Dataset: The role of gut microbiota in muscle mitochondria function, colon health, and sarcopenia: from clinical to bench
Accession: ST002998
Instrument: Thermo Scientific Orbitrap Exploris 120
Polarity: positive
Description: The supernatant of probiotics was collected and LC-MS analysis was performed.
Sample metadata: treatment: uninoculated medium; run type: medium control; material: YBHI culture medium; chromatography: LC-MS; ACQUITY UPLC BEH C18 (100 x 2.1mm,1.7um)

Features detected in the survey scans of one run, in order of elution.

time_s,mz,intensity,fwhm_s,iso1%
137,647.4,5.8e5,12,-
137,252.2,4.7e5,3,-
137,140.1,3.9e5,3,-
137,785.3,3.8e5,3,-
137,584.3,3.5e5,8,-
137,232.2,3.4e5,3,-
137,715.4,2.7e5,9,-
137,184.0,2.5e5,3,-
137,769.3,1.4e6,3,50
137,255.2,1.0e6,4,-
137,594.3,6.9e5,3,40
137,174.0,6.1e5,4,-
137,159.1,3.0e5,5,-
137,249.1,2.3e5,9,-
138,572.3,2.0e6,3,25
138,362.2,8.2e5,5,-
138,651.4,7.5e5,5,40
138,1020.5,3.2e5,3,-
139,510.3,2.6e6,3,31
139,245.1,2.5e6,4,10
139,350.2,2.1e6,7,15
139,927.4,2.0e6,6,55
139,98.8,1.9e6,6,-
139,348.2,1.4e6,5,-
139,457.3,1.4e6,3,-
139,512.3,1.1e6,7,-
139,397.2,9.5e5,5,-
139,98.9,9.2e5,5,-
139,291.2,9.1e5,3,-
139,760.5,9.0e5,5,58
139,774.5,7.7e5,3,59
139,101.3,7.3e5,6,-
139,588.3,6.4e5,8,-
139,176.1,6.2e5,3,-
139,446.2,5.4e5,5,-
139,101.4,3.5e5,6,-
139,732.4,3.4e5,4,-
139,375.2,3.1e5,11,-
139,782.5,2.3e5,5,-
139,455.2,2.6e6,5,29
